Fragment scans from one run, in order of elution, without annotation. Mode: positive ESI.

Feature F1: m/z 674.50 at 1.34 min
peak_mz = { 216.9215, 226.9509, 218.9186, 256.8193, 232.8955, 206.8927, 400.8275, 254.8226, 402.8227, 392.7959, 382.7658, 191.0408, 390.7972, 566.6727 };
relInt = { 10000, 4614, 3738, 2771, 2605, 2468, 2247, 2178, 2146, 1927, 1919, 1898, 1897, 1874 };

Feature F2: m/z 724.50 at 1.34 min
peak_mz = { 216.9212, 226.9507, 218.9186, 712.6715, 702.6434, 392.7939, 704.6380, 232.8958, 714.6699, 720.7002, 722.7001, 706.6374, 710.6619, 382.7639 };
relInt = { 10000, 5068, 3191, 3020, 2944, 2800, 2666, 2629, 2527, 2323, 2106, 2092, 2031, 2025 };

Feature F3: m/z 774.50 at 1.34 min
peak_mz = { 216.9220, 226.9514, 770.6350, 760.6061, 762.6016, 772.6263, 392.7979, 752.5724, 218.9189, 764.5940, 644.6913, 754.5771, 636.6578, 382.7667 };
relInt = { 10000, 6289, 4695, 4548, 4316, 3726, 3511, 3240, 3105, 3049, 3032, 2983, 2927, 2859 };

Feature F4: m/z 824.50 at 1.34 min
peak_mz = { 216.9219, 808.5310, 810.5332, 812.5276, 802.5001, 820.5619, 226.9512, 816.5310, 818.5601, 814.5278, 806.4929, 822.5483, 804.4883, 800.5046 };
relInt = { 10000, 8066, 7729, 7310, 6836, 6577, 6270, 6230, 6011, 5918, 5820, 5439, 5273, 5205 };

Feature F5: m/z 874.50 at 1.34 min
peak_mz = { 216.9215, 226.9508, 810.5280, 808.5322, 802.4970, 800.4985, 792.4611, 814.5128, 812.5292, 790.4738, 804.4891, 806.4927, 796.4616, 794.4680 };
relInt = { 10000, 7886, 6812, 6587, 6514, 6421, 5371, 4893, 4856, 4807, 4697, 4656, 4543, 4392 };

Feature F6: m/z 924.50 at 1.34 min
peak_mz = { 810.5333, 216.9224, 908.5956, 792.4761, 812.5238, 800.5031, 802.5031, 798.4991, 790.4701, 814.5143, 226.9526, 794.4700, 796.4639, 804.4846 };
relInt = { 10000, 9458, 8667, 8501, 8491, 8271, 8164, 7593, 7427, 7368, 7207, 7183, 7036, 6899 };

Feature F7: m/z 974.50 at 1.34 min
peak_mz = { 954.5275, 964.5078, 956.5323, 958.5240, 972.5186, 216.9222, 968.5200, 952.4922, 792.4628, 782.4438, 226.9514, 790.4716, 960.5126, 780.4464 };
relInt = { 10000, 8906, 8892, 8252, 7988, 7812, 7725, 7598, 7456, 7261, 6978, 6792, 6216, 6206 };

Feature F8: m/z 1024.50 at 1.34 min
peak_mz = { 1014.4863, 1004.4613, 1006.4616, 1024.5022, 1002.4631, 1020.4807, 1012.4818, 1016.4948, 1008.4472, 216.9219, 1018.4905, 1010.4514, 810.5266, 226.9510 };
relInt = { 10000, 9897, 8428, 8252, 7974, 7949, 7720, 7607, 6875, 6367, 5942, 5820, 5371, 5342 };

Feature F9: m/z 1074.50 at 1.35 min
peak_mz = { 1062.4276, 1064.4275, 1066.4319, 1054.4055, 1052.4114, 1056.4000, 1068.4233, 1072.4465, 1070.4250, 1060.4244, 800.4960, 804.4899, 1058.4158, 808.5102 };
relInt = { 10000, 9844, 8999, 8965, 8525, 8042, 7822, 7178, 6821, 6621, 6099, 5850, 5845, 5630 };

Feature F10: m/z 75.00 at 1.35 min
peak_mz = { 59.0486, 72.0805, 70.0642, 61.0369, 53.0035, 58.0725, 53.0379, 68.0513, 55.0543, 65.0424, 64.0141, 62.0192, 56.0479, 69.0486 };
relInt = { 10000, 6021, 5376, 4680, 4028, 2010, 1616, 1451, 979, 709, 708, 693, 670, 365 };

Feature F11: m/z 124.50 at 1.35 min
peak_mz = { 80.9468, 82.9437, 90.9753, 64.0144, 84.0803, 58.0654, 104.1065, 70.0643, 84.0449, 118.0859, 56.0500, 96.0768, 72.0792, 60.0800 };
relInt = { 10000, 3760, 2004, 1760, 1703, 1054, 953, 846, 831, 775, 681, 554, 426, 307 };

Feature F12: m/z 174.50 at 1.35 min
peak_mz = { 80.9477, 70.0649, 82.9445, 90.9763, 116.0715, 130.0932, 110.0721, 84.0810, 138.0539, 60.0555, 158.0940, 138.9081, 137.0703, 170.0945 };
relInt = { 10000, 8076, 3738, 3503, 2959, 2065, 1481, 1433, 1429, 1387, 1302, 969, 909, 811 };

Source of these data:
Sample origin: Homo sapiens
MS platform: TripleTOF 5600+
Study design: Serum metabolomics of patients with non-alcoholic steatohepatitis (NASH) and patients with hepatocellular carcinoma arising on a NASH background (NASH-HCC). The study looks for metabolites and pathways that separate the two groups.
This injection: clinical group: NASH without carcinoma; material: serum; method: SWATH positive mode
Data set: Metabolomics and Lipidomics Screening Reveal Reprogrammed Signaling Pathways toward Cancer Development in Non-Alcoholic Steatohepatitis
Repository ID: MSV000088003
